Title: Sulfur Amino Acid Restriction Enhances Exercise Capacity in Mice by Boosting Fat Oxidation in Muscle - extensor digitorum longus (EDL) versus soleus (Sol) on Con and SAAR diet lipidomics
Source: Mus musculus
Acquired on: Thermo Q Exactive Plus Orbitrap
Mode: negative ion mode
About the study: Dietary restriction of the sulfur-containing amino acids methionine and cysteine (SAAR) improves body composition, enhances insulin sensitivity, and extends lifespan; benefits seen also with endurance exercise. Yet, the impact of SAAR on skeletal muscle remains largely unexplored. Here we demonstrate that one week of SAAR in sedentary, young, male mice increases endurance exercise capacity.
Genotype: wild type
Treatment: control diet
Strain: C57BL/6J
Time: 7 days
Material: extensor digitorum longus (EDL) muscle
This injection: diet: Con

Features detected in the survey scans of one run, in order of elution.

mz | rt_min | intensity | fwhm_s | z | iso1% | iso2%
341.109 | 5.57 | 5.7e5 | 59 | - | - | -
249.978 | 5.57 | 4.2e5 | 31 | - | - | -
431.229 | 5.57 | 4.1e5 | 59 | - | - | -
403.198 | 5.57 | 3.2e5 | 19 | - | - | -
434.212 | 5.57 | 2.0e5 | 19 | - | - | -
539.271 | 5.57 | 1.8e5 | 21 | - | - | -
409.164 | 5.57 | 1.8e5 | 19 | - | - | -
314.946 | 5.57 | 1.3e5 | 21 | - | - | -
669.335 | 5.59 | 2.2e5 | 48 | - | - | -
263.994 | 5.59 | 1.9e5 | 20 | - | - | -
451.256 | 5.59 | 1.5e5 | 31 | - | - | -
743.372 | 5.59 | 9.6e4 | 30 | - | - | -
240.970 | 5.59 | 9.0e4 | 21 | - | - | -
221.843 | 5.62 | 5.9e5 | 37 | - | - | -
467.250 | 5.62 | 1.3e5 | 16 | - | - | -
435.188 | 5.62 | 1.2e5 | 17 | - | - | -
613.309 | 5.62 | 9.2e4 | 19 | - | - | -
451.220 | 5.64 | 2.2e5 | 21 | - | - | -
465.235 | 5.64 | 1.6e5 | 21 | - | - | -
253.827 | 5.64 | 1.2e5 | 31 | - | - | -
329.176 | 5.66 | 3.1e5 | 17 | 1 | 20 | -
389.197 | 5.66 | 1.3e5 | 19 | - | - | -
491.215 | 5.66 | 1.3e5 | 26 | - | - | -
339.146 | 5.66 | 7.5e4 | 17 | - | - | -
435.224 | 5.69 | 5.2e5 | 31 | 1 | 27 | -
505.266 | 5.69 | 5.1e5 | 58 | - | - | -
583.297 | 5.69 | 2.4e5 | 28 | - | - | -
220.996 | 5.69 | 9.4e4 | 20 | - | - | -
377.183 | 5.69 | 8.6e4 | 26 | - | - | -
467.171 | 5.69 | 6.7e4 | 10 | - | - | -
505.230 | 5.71 | 2.0e5 | 62 | - | - | -
475.219 | 5.74 | 1.3e5 | 65 | - | - | -
471.201 | 5.76 | 3.9e5 | 26 | - | - | -
498.220 | 5.76 | 2.4e5 | 27 | - | - | -
445.209 | 5.76 | 2.2e5 | 45 | - | - | -
377.219 | 5.76 | 1.7e5 | 23 | - | - | -
506.270 | 5.76 | 1.6e5 | 45 | - | - | -
387.167 | 5.76 | 1.3e5 | 21 | - | - | -
517.229 | 5.76 | 7.4e4 | 16 | - | - | -
439.175 | 5.76 | 6.3e4 | 9 | - | - | -
397.128 | 5.78 | 1.5e5 | 16 | - | - | -
413.196 | 5.78 | 8.7e4 | 19 | - | - | -
461.240 | 5.81 | 5.5e5 | 57 | - | - | -
421.173 | 5.81 | 4.6e5 | 17 | 1 | 18 | -
535.241 | 5.81 | 1.8e5 | 45 | - | - | -
389.219 | 5.81 | 1.1e5 | 27 | - | - | -
559.254 | 5.81 | 7.5e4 | 14 | - | - | -
617.279 | 5.81 | 6.5e4 | 16 | - | - | -
303.182 | 5.83 | 1.4e5 | 27 | - | - | -
538.215 | 5.83 | 7.3e4 | 16 | - | - | -
725.361 | 5.85 | 2.1e5 | 45 | - | - | -
337.166 | 5.85 | 9.5e4 | 31 | - | - | -
325.130 | 5.85 | 7.4e4 | 9 | - | - | -
651.324 | 5.88 | 3.4e5 | 52 | - | - | -
489.271 | 5.90 | 2.9e5 | 80 | 1 | 31 | -
509.297 | 5.90 | 8.0e4 | 13 | - | - | -
577.322 | 5.90 | 7.9e4 | 14 | - | - | -
527.248 | 5.90 | 7.6e4 | 16 | - | - | -
688.304 | 5.90 | 6.8e4 | 10 | - | - | -
431.193 | 5.93 | 1.2e5 | 36 | - | - | -
511.232 | 5.95 | 3.4e5 | 35 | - | - | -
513.231 | 5.95 | 1.2e5 | 31 | - | - | -
801.413 | 5.97 | 1.1e5 | 27 | - | - | -
417.214 | 6.00 | 3.6e5 | 44 | - | - | -
329.140 | 6.00 | 2.4e5 | 16 | - | - | -
459.225 | 6.00 | 1.9e5 | 71 | - | - | -
555.250 | 6.00 | 1.3e5 | 20 | - | - | -
529.243 | 6.00 | 9.6e4 | 28 | - | - | -
676.304 | 6.00 | 9.1e4 | 10 | - | - | -
622.274 | 6.00 | 8.7e4 | 16 | - | - | -
521.261 | 6.02 | 5.4e5 | 50 | 1 | 29 | -
480.209 | 6.02 | 2.4e5 | 14 | - | - | -
387.203 | 6.02 | 1.8e5 | 69 | - | - | -
711.381 | 6.02 | 1.7e5 | 48 | - | - | -
375.182 | 6.02 | 9.7e4 | 17 | - | - | -
556.263 | 6.02 | 9.4e4 | 24 | - | - | -
726.363 | 6.02 | 9.2e4 | 28 | - | - | -
577.287 | 6.04 | 5.0e5 | 52 | - | - | -
653.340 | 6.04 | 3.5e5 | 54 | - | - | -
566.246 | 6.04 | 2.7e5 | 39 | - | - | -
637.345 | 6.04 | 2.6e5 | 52 | - | - | -
389.182 | 6.04 | 1.9e5 | 40 | - | - | -
579.267 | 6.04 | 1.6e5 | 75 | - | - | -
317.161 | 6.04 | 1.3e5 | 40 | - | - | -
495.243 | 6.04 | 1.3e5 | 16 | - | - | -
524.234 | 6.04 | 1.0e5 | 28 | - | - | -
503.250 | 6.07 | 4.9e5 | 44 | - | - | -
489.235 | 6.07 | 4.1e5 | 59 | - | - | -
613.265 | 6.07 | 3.3e5 | 38 | - | - | -
642.299 | 6.07 | 2.8e5 | 58 | - | - | -
640.284 | 6.07 | 2.6e5 | 42 | - | - | -
689.318 | 6.07 | 1.5e5 | 32 | - | - | -
287.129 | 6.07 | 1.2e5 | 18 | - | - | -
656.279 | 6.07 | 1.0e5 | 27 | - | - | -
661.345 | 6.07 | 9.5e4 | 10 | - | - | -
687.301 | 6.09 | 1.9e5 | 38 | - | - | -
714.321 | 6.09 | 1.4e5 | 41 | - | - | -
673.323 | 6.09 | 1.0e5 | 20 | - | - | -
385.188 | 6.09 | 9.7e4 | 37 | - | - | -
671.351 | 6.09 | 9.1e4 | 7 | - | - | -
519.245 | 6.11 | 3.0e5 | 65 | - | - | -
475.983 | 6.11 | 2.5e5 | 13 | - | - | -
212.137 | 6.11 | 1.1e5 | 11 | - | - | -
600.251 | 6.14 | 3.7e5 | 18 | - | - | -
611.293 | 6.14 | 3.3e5 | 18 | - | - | -
584.257 | 6.14 | 3.2e5 | 44 | - | - | -
674.288 | 6.14 | 2.4e5 | 22 | - | - | -
647.269 | 6.14 | 2.4e5 | 15 | - | - | -
679.318 | 6.14 | 1.7e5 | 63 | - | - | -
685.331 | 6.14 | 1.7e5 | 14 | - | - | -
331.155 | 6.14 | 1.6e5 | 21 | - | - | -
273.171 | 6.14 | 1.5e5 | 51 | - | - | -
393.229 | 6.14 | 1.3e5 | 8 | - | - | -
723.344 | 6.14 | 1.0e5 | 10 | - | - | -
877.429 | 6.16 | 5.7e5 | 14 | 1 | 37 | -
792.351 | 6.16 | 4.8e5 | 11 | 1 | 35 | -
537.256 | 6.16 | 4.8e5 | 18 | - | - | -
499.196 | 6.16 | 4.5e5 | 18 | - | - | -
573.233 | 6.16 | 4.0e5 | 17 | - | - | -
283.155 | 6.16 | 3.6e5 | 55 | - | - | -
483.201 | 6.16 | 3.0e5 | 28 | - | - | -
221.082 | 6.16 | 3.0e5 | 20 | - | - | -
473.986 | 6.16 | 2.8e5 | 13 | - | - | -
235.098 | 6.16 | 2.8e5 | 21 | - | - | -
737.323 | 6.16 | 2.4e5 | 17 | - | - | -
457.245 | 6.16 | 2.3e5 | 85 | - | - | -
201.150 | 6.16 | 2.1e5 | 14 | - | - | -
413.219 | 6.16 | 2.0e5 | 83 | - | - | -
951.466 | 6.16 | 1.8e5 | 15 | - | - | -
626.305 | 6.16 | 1.7e5 | 76 | - | - | -
395.148 | 6.16 | 1.6e5 | 8 | - | - | -
403.234 | 6.16 | 1.6e5 | 39 | - | - | -
575.229 | 6.16 | 1.3e5 | 10 | - | - | -
816.160 | 6.16 | 1.3e5 | 7 | - | - | -
265.108 | 6.16 | 1.1e5 | 35 | - | - | -
298.943 | 6.16 | 1.1e5 | 35 | - | - | -
463.220 | 6.18 | 4.3e5 | 24 | - | - | -
709.366 | 6.18 | 3.8e5 | 34 | - | - | -
663.285 | 6.18 | 3.3e5 | 15 | 1 | 36 | -
839.368 | 6.18 | 2.7e5 | 13 | - | - | -
553.250 | 6.18 | 2.2e5 | 17 | - | - | -
742.123 | 6.18 | 2.2e5 | 14 | - | - | -
425.219 | 6.18 | 2.0e5 | 42 | - | - | -
329.161 | 6.18 | 1.7e5 | 75 | - | - | -
415.198 | 6.18 | 1.5e5 | 55 | - | - | -
559.253 | 6.18 | 1.4e5 | 24 | - | - | -
520.286 | 6.18 | 9.6e4 | 25 | - | - | -
526.215 | 6.21 | 4.0e5 | 20 | - | - | -
345.228 | 6.21 | 2.6e5 | 18 | - | - | -
783.403 | 6.21 | 2.0e5 | 39 | - | - | -
259.155 | 6.21 | 1.9e5 | 46 | - | - | -
745.342 | 6.21 | 1.7e5 | 20 | - | - | -
767.408 | 6.21 | 1.6e5 | 42 | - | - | -
357.135 | 6.21 | 1.4e5 | 10 | - | - | -
866.387 | 6.21 | 1.4e5 | 7 | - | - | -
658.328 | 6.21 | 1.3e5 | 10 | - | - | -
859.417 | 6.21 | 1.2e5 | 14 | - | - | -
285.171 | 6.23 | 5.1e5 | 42 | - | - | -
563.272 | 6.23 | 5.0e5 | 58 | - | - | -
579.303 | 6.23 | 4.6e5 | 58 | - | - | -
459.261 | 6.23 | 3.1e5 | 70 | - | - | -
671.307 | 6.23 | 2.8e5 | 29 | 1 | 44 | -
597.271 | 6.23 | 2.8e5 | 41 | 1 | 53 | -
744.121 | 6.23 | 2.6e5 | 14 | - | - | -
401.219 | 6.23 | 2.1e5 | 88 | - | - | -
586.273 | 6.23 | 2.0e5 | 46 | - | - | -
501.193 | 6.23 | 1.6e5 | 14 | - | - | -
700.340 | 6.23 | 1.5e5 | 52 | - | - | -
653.301 | 6.23 | 1.3e5 | 48 | - | - | -
767.370 | 6.23 | 1.3e5 | 44 | - | - | -
534.300 | 6.23 | 1.2e5 | 24 | - | - | -
680.317 | 6.23 | 1.2e5 | 53 | - | - | -
857.439 | 6.23 | 1.2e5 | 18 | - | - | -
669.292 | 6.23 | 1.2e5 | 18 | - | - | -
580.262 | 6.23 | 1.1e5 | 22 | - | - | -
595.256 | 6.23 | 1.1e5 | 24 | - | - | -
293.140 | 6.23 | 1.0e5 | 20 | - | - | -
255.160 | 6.25 | 4.6e5 | 39 | - | - | -
637.308 | 6.25 | 4.5e5 | 32 | - | - | -
635.329 | 6.25 | 4.3e5 | 34 | - | - | -
693.371 | 6.25 | 2.4e5 | 41 | - | - | -
670.083 | 6.25 | 2.3e5 | 14 | - | - | -
785.380 | 6.25 | 2.3e5 | 29 | - | - | -
621.239 | 6.25 | 2.2e5 | 14 | - | - | -
693.334 | 6.25 | 2.0e5 | 55 | - | - | -
529.264 | 6.25 | 1.9e5 | 68 | - | - | -
862.438 | 6.25 | 1.7e5 | 13 | - | - | -
712.346 | 6.25 | 1.6e5 | 31 | - | - | -
589.248 | 6.25 | 1.5e5 | 8 | - | - | -
455.229 | 6.25 | 1.4e5 | 68 | - | - | -
643.275 | 6.25 | 1.4e5 | 17 | - | - | -
445.245 | 6.28 | 3.1e5 | 42 | - | - | -
341.197 | 6.28 | 2.9e5 | 68 | - | - | -
399.239 | 6.28 | 2.9e5 | 76 | - | - | -
593.282 | 6.28 | 2.7e5 | 48 | - | - | -
411.179 | 6.28 | 2.5e5 | 11 | - | - | -
385.224 | 6.28 | 1.8e5 | 80 | - | - | -
633.313 | 6.28 | 1.8e5 | 56 | - | - | -
716.336 | 6.28 | 1.8e5 | 65 | - | - | -
935.470 | 6.28 | 1.6e5 | 8 | - | - | -
621.350 | 6.28 | 1.5e5 | 55 | - | - | -
772.364 | 6.28 | 1.4e5 | 51 | - | - | -
343.177 | 6.28 | 1.4e5 | 81 | - | - | -
552.231 | 6.28 | 1.3e5 | 34 | - | - | -
379.176 | 6.28 | 1.1e5 | 10 | - | - | -
664.323 | 6.28 | 9.9e4 | 15 | - | - | -
561.292 | 6.30 | 4.2e5 | 59 | - | - | -
563.307 | 6.30 | 3.1e5 | 62 | - | - | -
425.159 | 6.30 | 3.0e5 | 18 | - | - | -
492.015 | 6.30 | 2.6e5 | 10 | - | - | -
668.086 | 6.30 | 2.6e5 | 17 | - | - | -
490.018 | 6.30 | 2.5e5 | 10 | - | - | -
399.203 | 6.30 | 2.0e5 | 78 | - | - | -
823.372 | 6.30 | 2.0e5 | 14 | - | - | -
670.295 | 6.30 | 1.6e5 | 32 | - | - | -
617.318 | 6.30 | 1.5e5 | 70 | - | - | -
461.277 | 6.30 | 1.4e5 | 69 | - | - | -
717.346 | 6.30 | 1.4e5 | 46 | - | - | -
553.279 | 6.30 | 1.2e5 | 15 | - | - | -
373.223 | 6.30 | 1.1e5 | 7 | - | - | -
606.280 | 6.30 | 1.1e5 | 32 | - | - | -
781.386 | 6.30 | 1.0e5 | 15 | - | - | -
749.337 | 6.32 | 5.5e5 | 15 | 1 | 35 | 46
861.434 | 6.32 | 4.0e5 | 17 | - | - | -
711.344 | 6.32 | 3.7e5 | 29 | - | - | -
776.356 | 6.32 | 3.5e5 | 15 | 1 | 51 | -
721.402 | 6.32 | 2.6e5 | 14 | - | - | -
443.229 | 6.32 | 2.0e5 | 63 | - | - | -
271.155 | 6.32 | 1.9e5 | 70 | - | - | -
564.275 | 6.32 | 1.7e5 | 54 | - | - | -
603.339 | 6.32 | 1.7e5 | 44 | - | - | -
543.281 | 6.32 | 1.6e5 | 73 | - | - | -
677.375 | 6.32 | 1.4e5 | 14 | - | - | -
710.367 | 6.32 | 1.4e5 | 59 | - | - | -
485.217 | 6.32 | 1.3e5 | 20 | - | - | -
371.172 | 6.32 | 1.1e5 | 62 | - | - | -
286.145 | 6.35 | 3.8e5 | 11 | - | - | -
567.302 | 6.35 | 3.2e5 | 48 | - | - | -
257.140 | 6.35 | 3.0e5 | 51 | - | - | -
545.297 | 6.35 | 2.5e5 | 62 | - | - | -
619.334 | 6.35 | 2.4e5 | 59 | - | - | -
415.234 | 6.35 | 2.3e5 | 97 | - | - | -
341.161 | 6.35 | 2.3e5 | 73 | - | - | -
619.296 | 6.35 | 2.2e5 | 55 | - | - | -
529.242 | 6.35 | 1.4e5 | 13 | - | - | -
287.150 | 6.35 | 1.3e5 | 44 | - | - | -
771.363 | 6.35 | 1.2e5 | 10 | - | - | -
647.365 | 6.37 | 3.0e5 | 13 | - | - | -
715.368 | 6.37 | 2.0e5 | 18 | - | - | -
735.343 | 6.37 | 1.9e5 | 41 | - | - | -
597.313 | 6.37 | 1.8e5 | 34 | - | - | -
429.214 | 6.37 | 1.8e5 | 79 | - | - | -
437.159 | 6.37 | 1.4e5 | 8 | - | - | -
654.300 | 6.37 | 1.3e5 | 38 | - | - | -
527.286 | 6.37 | 1.2e5 | 8 | - | - | -
771.402 | 6.39 | 4.6e5 | 24 | 1 | 40 | -
531.281 | 6.39 | 4.6e5 | 49 | 1 | 30 | -
479.215 | 6.39 | 3.4e5 | 11 | - | - | -
585.311 | 6.39 | 2.4e5 | 11 | - | - | -
697.328 | 6.39 | 2.4e5 | 32 | - | - | -
698.327 | 6.39 | 2.1e5 | 49 | - | - | -
479.251 | 6.39 | 1.9e5 | 25 | - | - | -
249.113 | 6.39 | 1.7e5 | 58 | - | - | -
455.206 | 6.39 | 1.4e5 | 11 | - | - | -
487.256 | 6.42 | 4.8e5 | 24 | - | - | -
511.276 | 6.42 | 4.6e5 | 14 | 1 | 26 | -
227.129 | 6.42 | 4.4e5 | 52 | - | - | -
323.150 | 6.42 | 4.2e5 | 17 | - | - | -
427.234 | 6.42 | 3.0e5 | 35 | - | - | -
603.301 | 6.42 | 2.3e5 | 61 | - | - | -
605.282 | 6.42 | 2.1e5 | 49 | - | - | -
551.307 | 6.42 | 1.8e5 | 53 | - | - | -
596.257 | 6.42 | 1.6e5 | 39 | - | - | -
494.270 | 6.42 | 1.6e5 | 32 | - | - | -
636.331 | 6.42 | 1.5e5 | 59 | - | - | -
727.336 | 6.42 | 1.3e5 | 25 | - | - | -
577.323 | 6.42 | 1.3e5 | 49 | - | - | -
529.224 | 6.44 | 3.6e5 | 17 | - | - | -
383.172 | 6.44 | 3.4e5 | 11 | - | - | -
649.345 | 6.44 | 2.5e5 | 70 | - | - | -
265.108 | 6.44 | 2.4e5 | 11 | - | - | -
506.013 | 6.44 | 2.2e5 | 7 | - | - | -
508.009 | 6.44 | 2.0e5 | 7 | - | - | -
751.377 | 6.44 | 1.8e5 | 55 | - | - | -
547.253 | 6.44 | 1.8e5 | 8 | - | - | -
559.276 | 6.44 | 1.7e5 | 68 | - | - | -
427.175 | 6.44 | 1.6e5 | 8 | - | - | -
765.392 | 6.44 | 1.4e5 | 49 | - | - | -
781.387 | 6.44 | 1.0e5 | 18 | - | - | -
269.140 | 6.46 | 5.7e5 | 14 | - | - | -
605.318 | 6.46 | 4.9e5 | 63 | - | - | -
659.308 | 6.46 | 3.8e5 | 41 | 1 | 50 | 58
686.326 | 6.46 | 3.7e5 | 46 | 1 | 37 | -
523.276 | 6.46 | 3.6e5 | 24 | - | - | -
733.343 | 6.46 | 2.8e5 | 22 | - | - | -
449.240 | 6.46 | 2.7e5 | 22 | - | - | -
507.281 | 6.46 | 2.5e5 | 49 | - | - | -
351.182 | 6.46 | 2.4e5 | 48 | - | - | -
991.497 | 6.46 | 1.9e5 | 13 | - | - | -
371.208 | 6.46 | 1.8e5 | 73 | - | - | -
573.292 | 6.46 | 1.7e5 | 73 | - | - | -
509.260 | 6.46 | 1.5e5 | 17 | - | - | -
512.236 | 6.46 | 1.4e5 | 18 | - | - | -
723.345 | 6.46 | 1.0e5 | 8 | - | - | -
549.257 | 6.49 | 5.8e5 | 28 | - | - | -
437.240 | 6.49 | 5.6e5 | 13 | - | - | -
473.240 | 6.49 | 4.4e5 | 62 | 1 | 26 | -
517.266 | 6.49 | 3.7e5 | 69 | - | - | -
583.254 | 6.49 | 3.7e5 | 35 | - | - | -
473.217 | 6.49 | 2.7e5 | 13 | - | - | -
267.124 | 6.49 | 2.3e5 | 38 | - | - | -
760.361 | 6.49 | 2.2e5 | 34 | - | - | -
663.324 | 6.49 | 1.9e5 | 69 | - | - | -
381.193 | 6.49 | 1.5e5 | 80 | - | - | -
361.142 | 6.49 | 1.3e5 | 14 | - | - | -
809.381 | 6.49 | 1.1e5 | 11 | - | - | -
533.261 | 6.51 | 5.5e5 | 72 | - | - | -
917.460 | 6.51 | 3.9e5 | 17 | 1 | 48 | -
237.113 | 6.51 | 2.3e5 | 14 | - | - | -
419.230 | 6.51 | 2.1e5 | 71 | - | - | -
359.208 | 6.51 | 1.7e5 | 56 | - | - | -
649.308 | 6.51 | 1.6e5 | 61 | - | - | -
387.239 | 6.51 | 1.5e5 | 68 | - | - | -
313.203 | 6.53 | 5.6e5 | 31 | 1 | 17 | -
325.145 | 6.53 | 2.0e5 | 10 | - | - | -
699.336 | 6.53 | 1.9e5 | 44 | - | - | -
793.385 | 6.53 | 1.7e5 | 34 | - | - | -
691.356 | 6.53 | 1.6e5 | 55 | - | - | -
707.351 | 6.53 | 1.6e5 | 61 | - | - | -
221.118 | 6.53 | 1.3e5 | 13 | - | - | -
585.271 | 6.56 | 4.2e5 | 55 | - | - | -
681.370 | 6.56 | 3.2e5 | 52 | 1 | 36 | -
747.320 | 6.56 | 2.0e5 | 25 | - | - | -
587.306 | 6.56 | 1.9e5 | 56 | - | - | -
606.322 | 6.56 | 1.7e5 | 66 | - | - | -
587.266 | 6.56 | 1.5e5 | 58 | - | - | -
569.316 | 6.56 | 1.3e5 | 10 | - | - | -
906.417 | 6.56 | 1.3e5 | 7 | - | - | -
774.341 | 6.56 | 1.2e5 | 14 | - | - | -
754.354 | 6.56 | 1.1e5 | 25 | - | - | -
273.135 | 6.56 | 1.0e5 | 14 | - | - | -
533.297 | 6.58 | 4.4e5 | 59 | 1 | 35 | -
275.166 | 6.58 | 4.1e5 | 11 | - | - | -
612.289 | 6.58 | 3.9e5 | 56 | 1 | 33 | -
755.371 | 6.58 | 3.8e5 | 18 | 1 | 54 | 29
409.224 | 6.58 | 2.1e5 | 49 | - | - | -
755.407 | 6.58 | 2.1e5 | 42 | - | - | -
677.340 | 6.58 | 2.0e5 | 65 | - | - | -
879.399 | 6.58 | 1.9e5 | 13 | - | - | -
975.503 | 6.58 | 1.4e5 | 13 | - | - | -
773.373 | 6.58 | 1.3e5 | 27 | - | - | -
483.260 | 6.58 | 1.1e5 | 37 | - | - | -
531.317 | 6.58 | 1.1e5 | 52 | - | - | -
677.376 | 6.58 | 1.1e5 | 30 | - | - | -
827.429 | 6.60 | 4.9e5 | 24 | 1 | 42 | 24
607.334 | 6.60 | 4.2e5 | 58 | 1 | 33 | -
805.363 | 6.60 | 3.8e5 | 17 | 1 | 52 | 39
295.192 | 6.60 | 3.6e5 | 30 | - | - | -
901.465 | 6.60 | 2.7e5 | 24 | 1 | 41 | -
495.281 | 6.60 | 2.6e5 | 18 | - | - | -
668.315 | 6.60 | 2.6e5 | 56 | - | - | -
421.245 | 6.60 | 2.5e5 | 27 | - | - | -
832.383 | 6.60 | 2.4e5 | 18 | - | - | -
647.329 | 6.60 | 2.2e5 | 72 | - | - | -
721.365 | 6.60 | 1.9e5 | 73 | - | - | -
453.169 | 6.60 | 1.6e5 | 34 | - | - | -
643.310 | 6.60 | 1.6e5 | 53 | - | - | -
379.177 | 6.60 | 1.6e5 | 13 | - | - | -
476.260 | 6.60 | 1.3e5 | 16 | - | - | -
714.320 | 6.60 | 1.2e5 | 16 | - | - | -
445.209 | 6.60 | 1.2e5 | 11 | - | - | -
363.204 | 6.60 | 1.2e5 | 7 | - | - | -
890.425 | 6.60 | 1.2e5 | 10 | - | - | -
749.398 | 6.60 | 1.1e5 | 28 | - | - | -
373.224 | 6.60 | 1.1e5 | 35 | - | - | -
740.338 | 6.60 | 1.1e5 | 31 | - | - | -
591.303 | 6.63 | 5.8e5 | 70 | 1 | 32 | -
753.392 | 6.63 | 5.3e5 | 35 | - | - | -
673.285 | 6.63 | 4.4e5 | 18 | 1 | 33 | 29
411.239 | 6.63 | 3.7e5 | 24 | - | - | -
315.182 | 6.63 | 3.0e5 | 59 | - | - | -
575.308 | 6.63 | 2.9e5 | 70 | 1 | 35 | -
301.166 | 6.63 | 2.9e5 | 25 | - | - | -
715.332 | 6.63 | 2.7e5 | 49 | - | - | -
641.297 | 6.63 | 2.7e5 | 58 | - | - | -
737.397 | 6.63 | 2.6e5 | 51 | 1 | 42 | -
313.166 | 6.63 | 2.6e5 | 38 | - | - | -
789.368 | 6.63 | 2.6e5 | 31 | 1 | 46 | 47
357.192 | 6.63 | 2.6e5 | 79 | - | - | -
287.187 | 6.63 | 2.3e5 | 41 | - | - | -
811.434 | 6.63 | 2.2e5 | 38 | - | - | -
739.375 | 6.63 | 2.2e5 | 46 | - | - | -
670.330 | 6.63 | 1.9e5 | 52 | - | - | -
594.278 | 6.63 | 1.9e5 | 59 | - | - | -
661.345 | 6.63 | 1.9e5 | 51 | - | - | -
863.403 | 6.63 | 1.7e5 | 24 | - | - | -
513.270 | 6.63 | 1.5e5 | 77 | - | - | -
273.208 | 6.63 | 1.4e5 | 10 | - | - | -
491.287 | 6.63 | 1.4e5 | 65 | - | - | -
885.471 | 6.63 | 1.4e5 | 24 | - | - | -
